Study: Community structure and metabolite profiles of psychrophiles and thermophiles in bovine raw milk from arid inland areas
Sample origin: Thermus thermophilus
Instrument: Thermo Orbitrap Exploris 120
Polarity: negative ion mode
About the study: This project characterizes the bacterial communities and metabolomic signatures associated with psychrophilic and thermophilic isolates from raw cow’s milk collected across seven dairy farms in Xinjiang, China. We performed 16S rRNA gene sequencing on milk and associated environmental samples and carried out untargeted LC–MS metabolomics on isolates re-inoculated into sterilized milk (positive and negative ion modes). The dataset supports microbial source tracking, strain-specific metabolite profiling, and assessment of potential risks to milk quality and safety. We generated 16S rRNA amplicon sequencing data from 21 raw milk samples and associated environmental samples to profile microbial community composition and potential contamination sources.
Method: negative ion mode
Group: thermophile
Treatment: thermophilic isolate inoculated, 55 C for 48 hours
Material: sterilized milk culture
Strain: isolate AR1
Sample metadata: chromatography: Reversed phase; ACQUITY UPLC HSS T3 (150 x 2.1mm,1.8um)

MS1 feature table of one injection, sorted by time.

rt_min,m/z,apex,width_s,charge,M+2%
5.22,298.880,1.9e4,16,-,-
5.22,143.072,1.7e4,7,-,-
5.22,114.020,1.6e4,15,-,-
5.22,497.029,1.4e4,27,-,-
5.22,159.940,1.4e4,2,-,-
5.22,659.012,1.3e4,4,-,-
5.23,554.998,2.8e4,26,-,-
5.23,240.871,1.3e4,1,-,-
5.23,241.181,2.4e4,6,-,-
5.23,276.932,2.1e4,25,-,-
5.23,799.414,1.4e4,2,-,-
5.23,312.964,1.3e4,21,-,-
5.24,116.934,2.3e4,4,-,-
5.24,843.160,1.9e4,6,-,-
5.24,194.925,1.5e4,2,-,-
5.24,231.005,1.3e4,17,-,-
5.24,271.192,1.3e4,2,-,-
5.24,297.048,1.3e4,2,-,-
5.24,341.234,1.3e4,2,-,-
5.24,321.221,1.3e5,2,1,-
5.24,571.115,2.4e4,5,-,-
5.24,671.041,1.9e4,3,-,-
5.24,138.971,1.7e4,14,-,-
5.24,355.195,1.6e4,4,-,-
5.24,371.057,1.3e4,1,-,-
5.24,105.020,1.3e4,6,-,-
5.25,647.142,6.6e4,3,1,-
5.25,579.095,3.8e4,2,1,-
5.25,421.146,3.2e4,2,-,-
5.25,307.159,2.2e4,2,-,-
5.25,765.078,2.2e4,2,-,-
5.25,683.119,2.1e4,2,-,-
5.25,673.371,2.2e4,3,-,-
5.25,146.966,1.7e4,17,-,-
5.25,427.033,1.3e4,4,-,-
5.25,175.040,8.6e4,3,-,-
5.25,305.176,1.9e4,6,-,-
5.25,130.051,1.4e4,5,-,-
5.25,398.986,1.3e4,5,-,-
5.26,325.203,2.0e4,4,-,-
5.26,413.165,1.6e4,4,-,-
5.26,170.018,1.5e4,27,-,-
5.27,635.127,5.7e4,2,1,-
5.27,324.165,5.1e4,2,1,-
5.27,173.025,4.4e4,3,-,-
5.27,963.410,3.3e4,2,1,-
5.27,735.054,3.1e4,2,-,-
5.27,116.934,2.5e4,2,-,-
5.27,379.279,1.6e4,3,-,-
5.27,150.998,1.3e4,6,-,-
5.27,312.096,1.3e4,3,-,-
5.27,124.988,1.3e4,5,-,-
5.27,257.176,2.4e4,3,-,-
5.27,229.181,2.2e4,2,-,-
5.27,615.188,1.9e4,2,-,-
5.27,180.990,1.5e4,5,-,-
5.27,586.328,1.4e4,10,-,-
5.27,183.176,1.3e4,1,-,-
5.28,313.239,1.2e5,7,-,-
5.28,359.187,1.0e5,2,1,-
5.28,356.020,3.6e4,24,-,-
5.28,318.888,3.4e4,43,-,-
5.28,357.102,2.7e4,2,-,-
5.28,377.259,2.4e4,7,-,-
5.28,407.248,2.4e4,27,-,-
5.28,459.218,2.0e4,2,-,-
5.28,307.192,1.7e4,4,-,-
5.28,329.153,1.6e4,8,-,-
5.28,534.007,1.5e4,5,-,-
5.28,533.089,1.5e4,2,-,-
5.28,929.608,1.4e4,3,-,-
5.28,118.927,7.1e4,2,-,-
5.28,574.374,4.7e4,2,-,-
5.28,114.020,1.3e4,2,-,-
5.29,785.177,4.5e4,2,1,-
5.29,610.350,2.5e4,2,-,-
5.29,620.380,2.3e4,2,-,-
5.29,201.906,2.2e4,21,-,-
5.29,274.970,1.3e4,3,-,-
5.29,215.052,3.5e4,3,-,-
5.29,175.050,1.6e4,6,-,-
5.29,527.114,1.5e4,10,-,-
5.29,397.219,1.3e4,6,-,-
5.29,244.998,1.3e4,5,-,-
5.30,737.160,8.2e4,3,1,-
5.30,468.074,2.4e4,4,-,-
5.30,215.033,1.8e4,7,-,-
5.30,116.923,1.9e4,10,-,-
5.30,577.184,1.4e4,2,-,-
5.31,314.242,2.5e4,7,-,-
5.31,907.172,2.2e4,3,-,-
5.31,837.085,1.9e4,2,-,-
5.31,194.918,1.7e4,3,-,-
5.31,387.971,1.6e4,1,-,-
5.31,351.035,7.4e4,3,1,42
5.31,378.054,2.4e4,3,-,-
5.31,641.268,1.6e4,5,-,-
5.32,298.047,3.2e4,3,-,-
5.32,179.989,2.5e4,7,-,-
5.32,239.913,1.7e4,21,-,-
5.32,223.040,1.4e4,2,-,-
5.32,355.188,3.5e4,2,-,-
5.32,270.977,2.5e4,49,-,-
5.32,299.045,2.3e4,3,-,-
5.32,628.241,2.2e4,1,-,-
5.32,420.865,1.7e4,3,-,-
5.32,115.004,1.7e4,30,-,-
5.32,846.680,1.6e4,5,-,-
5.33,328.169,9.1e4,3,-,-
5.33,333.136,6.8e4,2,-,-
5.33,350.126,6.8e4,2,-,-
5.33,291.197,3.8e4,3,-,-
5.33,218.853,3.3e4,12,-,-
5.33,238.892,2.9e4,10,-,-
5.33,585.291,2.9e4,1,-,-
5.33,163.841,2.6e4,20,-,-
5.33,235.122,2.5e4,2,-,-
5.33,439.154,2.4e4,2,-,-
5.33,355.112,2.2e4,4,-,-
5.33,531.304,2.2e4,2,-,-
5.33,538.987,1.7e4,9,-,-
5.33,198.989,1.7e4,3,-,-
5.33,141.020,1.5e4,7,-,-
5.33,214.833,1.5e4,10,-,-
5.33,142.929,1.4e4,6,-,-
5.33,606.032,1.3e4,4,-,-
5.33,164.072,1.3e4,4,-,-
5.33,745.265,1.4e5,2,1,40
5.33,217.854,1.0e5,47,-,-
5.33,397.079,8.4e4,2,1,-
5.33,558.348,7.6e4,2,1,-
5.33,727.255,7.5e4,2,1,35
5.33,685.208,6.2e4,2,1,-
5.33,553.201,4.2e4,2,-,-
5.33,553.286,4.0e4,1,-,-
5.33,395.106,3.9e4,2,-,-
5.33,703.218,3.8e4,2,-,-
5.33,419.051,3.0e4,11,-,-
5.33,805.232,2.9e4,2,-,-
5.33,292.837,2.5e4,4,-,-
5.33,607.266,2.5e4,2,-,-
5.33,597.424,2.3e4,2,-,-
5.33,309.208,2.2e4,7,-,-
5.33,437.071,2.2e4,2,-,-
5.33,657.246,2.1e4,4,-,-
5.33,325.104,2.1e4,1,-,-
5.33,162.049,1.8e4,3,-,-
5.33,170.018,1.7e4,4,-,-
5.33,349.008,1.5e4,4,-,-
5.33,298.880,1.5e4,2,-,-
5.33,338.796,1.3e4,3,-,-
5.33,201.114,1.3e4,4,-,-
5.34,277.181,1.3e5,3,1,-
5.34,315.894,7.8e4,47,-,-
5.34,405.066,6.1e4,2,-,-
5.34,801.430,5.4e4,3,1,-
5.34,323.107,5.1e4,2,-,-
5.34,699.293,3.7e4,5,1,-
5.34,294.983,3.6e4,3,-,-
5.34,522.250,3.4e4,2,-,-
5.34,181.015,3.3e4,38,-,-
5.34,561.099,3.1e4,2,-,-
5.34,547.069,3.1e4,1,-,-
5.34,349.191,2.3e4,2,-,-
5.34,675.401,2.1e4,1,-,-
5.34,196.886,1.9e4,10,-,-
5.34,394.017,1.6e4,11,-,-
5.34,406.978,1.5e4,5,-,-
5.34,180.990,1.3e4,3,-,-
5.34,341.140,4.1e4,2,-,-
5.34,330.166,2.7e4,3,-,-
5.34,777.271,2.2e4,2,-,-
5.34,351.218,2.2e4,6,-,-
5.34,251.114,2.1e4,2,-,-
5.34,182.010,2.0e4,7,-,-
5.34,483.068,1.7e4,33,-,-
5.34,673.146,1.6e4,4,-,-
5.34,144.067,1.4e4,8,-,-
5.34,211.099,1.4e4,7,-,-
5.35,118.927,8.1e4,3,-,-
5.35,275.042,5.7e4,3,-,-
5.35,153.020,4.8e4,80,-,-
5.35,407.088,4.3e4,28,-,-
5.35,580.098,2.1e4,2,-,-
5.35,112.052,1.9e4,36,-,-
5.35,195.912,1.9e4,4,-,-
5.35,382.131,1.7e4,3,-,-
5.35,177.903,5.7e4,80,-,-
5.35,129.020,3.7e4,106,-,-
5.35,533.006,3.3e4,7,-,-
5.35,175.116,3.3e4,2,-,-
5.35,411.385,2.7e4,3,-,-
5.35,165.838,2.6e4,29,-,-
5.35,397.027,2.5e4,2,-,-
5.35,658.013,2.2e4,5,-,-
5.35,100.936,2.0e4,1,-,-
5.35,230.987,1.9e4,3,-,-
5.35,187.052,1.6e4,1,-,-
5.35,683.009,1.5e4,3,-,-
5.35,154.966,1.4e4,14,-,-
